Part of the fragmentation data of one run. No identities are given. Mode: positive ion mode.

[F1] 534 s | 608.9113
87.049 100
588.886 18
588.387 17
542.728 16

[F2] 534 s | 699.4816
699.477 100
117.096 9
175.134 7
186.125 6

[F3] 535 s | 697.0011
175.138 100
117.094 88

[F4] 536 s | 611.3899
611.387 100
87.050 12
588.379 6
203.128 4

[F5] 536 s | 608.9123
87.048 100
588.889 40
588.395 37

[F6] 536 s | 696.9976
175.137 100
117.096 87
233.178 63

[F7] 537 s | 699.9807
699.978 100
698.468 9
117.095 8

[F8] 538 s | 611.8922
611.888 100
588.382 13
588.890 12
87.049 12
589.381 6

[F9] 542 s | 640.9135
640.911 100
87.049 24
617.405 12
617.916 7

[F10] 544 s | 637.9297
87.049 100
635.149 52
636.143 38
617.410 25
617.910 19
145.089 17
203.132 17
88.055 11

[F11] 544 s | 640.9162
640.912 100
87.050 22
617.908 9
203.130 9
617.407 9
618.410 4
359.207 4

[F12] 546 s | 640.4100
640.410 100
87.049 17
617.407 7
618.409 5
145.089 3
184.890 3
617.905 3
261.166 2
637.150 2

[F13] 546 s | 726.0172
117.096 100
233.172 54
175.135 49
186.126 48

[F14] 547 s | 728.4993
728.501 100
117.095 7
175.137 5
184.076 5
186.129 5
389.252 5
233.181 3
291.218 3

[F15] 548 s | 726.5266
117.096 100
186.128 62
233.179 52
175.138 42
447.292 37

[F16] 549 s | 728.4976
728.498 100
175.138 8
186.129 6
87.051 3

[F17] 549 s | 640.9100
640.913 100
87.049 25
617.401 10
618.423 7
184.890 5
460.819 5

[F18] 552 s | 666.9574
87.050 100
646.441 15
203.131 15
399.238 14
646.934 14

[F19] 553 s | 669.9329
669.934 100
87.050 20
646.437 12
203.132 4
184.895 3
646.932 3

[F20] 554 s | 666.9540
87.049 100
646.426 29
646.931 23
417.248 17
88.053 15
203.126 10

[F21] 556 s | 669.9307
669.932 100
87.049 24
646.930 7
203.129 6
417.239 4
646.429 3
145.089 3

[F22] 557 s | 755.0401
175.137 100
117.096 80
233.179 79
184.076 62
753.496 32
157.115 31
291.222 29

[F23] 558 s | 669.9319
669.931 100
87.048 22
646.428 8
184.893 7
646.936 6
81.036 5
417.248 4

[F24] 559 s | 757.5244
757.520 100
184.076 42
117.094 18
175.136 13
87.051 5
184.893 4
331.215 4
389.249 4
215.146 4
233.176 4

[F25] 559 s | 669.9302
669.934 100
87.049 23
646.430 6
646.934 5
533.329 4

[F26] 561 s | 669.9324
669.934 100
87.050 47
646.454 10
184.893 9
646.416 8

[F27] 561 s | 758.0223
758.020 100
184.076 53
756.513 37
117.095 18
87.051 6
313.199 6
175.136 6
81.036 6
233.177 5

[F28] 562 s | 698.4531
698.453 100
87.050 29
203.131 6
145.089 4
261.172 3
675.453 3
675.956 3
475.293 3
229.148 2
341.193 2

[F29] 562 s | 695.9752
87.050 100
675.446 23
203.132 14
417.243 11
200.124 10
261.171 10
533.333 10
675.961 9

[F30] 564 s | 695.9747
87.049 100
675.451 27
203.129 21
145.089 14
675.953 12
117.094 10
341.205 10
417.243 10
175.138 10
692.461 8
184.891 8
261.171 7

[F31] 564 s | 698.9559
698.954 100
87.049 22
675.453 6
675.952 4
341.201 4
676.445 4
261.170 3
417.250 3
203.131 3
676.958 2
646.439 2
533.331 2

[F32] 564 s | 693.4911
87.049 100
691.459 36
203.129 33
341.196 22
175.140 19
200.125 15
117.094 14
690.455 14
184.893 11
261.162 11
417.245 11
649.413 10
675.444 10

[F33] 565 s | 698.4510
698.453 100
87.049 22
675.451 5
675.957 4
417.249 3
203.129 3
475.282 3
533.326 2
145.088 2
591.373 2
261.171 2
676.951 2
649.399 2
175.137 2
341.190 2

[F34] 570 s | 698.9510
698.954 100
87.049 21
675.451 9
203.126 8
359.031 7
299.059 6
355.063 5
223.060 5
261.168 4
341.193 4
226.958 4
285.012 4
490.813 4
73.054 4

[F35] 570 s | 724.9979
87.049 100
203.130 22
200.124 14
704.467 13
117.095 9
261.175 9
417.240 7
81.041 6
157.126 6

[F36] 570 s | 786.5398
786.542 100
184.077 81
117.095 12
175.136 12
783.871 5
185.077 4
621.422 4
783.194 4
371.241 4

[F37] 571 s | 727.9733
727.974 100
87.049 19
704.465 8
203.131 7
200.122 4
261.170 4
417.249 4
117.096 3
591.365 3
319.217 2
341.200 2
704.981 2
359.210 2
284.814 2
649.410 2
724.991 2
204.132 2
262.179 2

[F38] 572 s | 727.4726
727.471 100
87.050 19
203.131 8
704.475 6
200.125 3
145.090 3
319.217 3
475.287 3
81.037 2
184.892 2
229.146 2
705.464 2
341.195 2
88.053 2
399.236 2
255.158 2
417.255 2

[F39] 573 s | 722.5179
87.049 100
203.131 20
145.088 16
200.127 12
261.173 10
117.094 10
362.824 8

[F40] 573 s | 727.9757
727.975 100
87.049 30
203.131 6
704.477 5
145.089 4
417.247 3
81.036 3
341.194 3
533.336 3
725.822 2
704.978 2
726.158 2
726.473 2
200.125 2
707.435 2
591.368 2

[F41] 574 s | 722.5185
87.050 100
203.130 43
81.037 12
475.282 11
261.166 11
417.241 11
649.416 11

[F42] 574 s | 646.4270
646.426 100
157.127 11

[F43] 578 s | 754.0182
87.049 100
203.130 39
145.090 17
417.248 17
175.135 17
261.169 15
117.096 14
200.125 13
341.196 10
733.492 9
229.144 8

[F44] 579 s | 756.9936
756.995 100
87.049 23
203.129 10
145.090 5
417.245 5
200.124 4
184.075 4
475.295 4
733.487 3
727.475 3
81.036 3
319.213 3
727.959 3
399.232 3
184.890 2

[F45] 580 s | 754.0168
87.049 100
203.130 48
261.172 19
117.094 15
233.179 13
417.250 12
200.126 11
213.023 10
319.215 10
734.505 10
475.282 9
733.485 9

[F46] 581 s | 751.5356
87.049 100
203.130 17
117.094 15
261.172 11
200.122 10
233.174 10
175.134 10
649.416 9
748.479 9
255.158 9
145.091 8
81.036 8
88.053 6

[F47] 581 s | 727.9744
727.972 100
87.049 30
261.173 8
704.470 7
88.053 6
704.974 6
690.962 6

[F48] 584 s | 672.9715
669.931 100
669.431 90
157.126 70
670.436 50
670.937 18
652.444 15
115.082 14

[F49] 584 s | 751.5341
87.049 100
203.129 20
175.135 18
200.122 15
261.174 14
117.096 13
749.478 12
475.290 11
733.495 11
748.497 10
417.253 9
204.136 8
287.188 7
319.210 7

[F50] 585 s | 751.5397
87.049 100
203.129 33
117.096 18
99.085 18
475.283 16
261.174 15
748.492 15
591.375 14
229.144 13
175.144 11
145.088 11
733.497 11

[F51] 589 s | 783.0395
87.049 100
203.130 31
261.172 23
117.095 17
200.123 14
184.072 14
145.087 13
175.138 9
233.179 9
229.146 9
762.521 8
417.250 8
765.498 7
533.333 6
783.030 6

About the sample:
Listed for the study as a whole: Mus musculus, Trypanosoma cruzi
Instrument: impact
Sample: method: LC-MS C18 positive ESI, maXis Impact
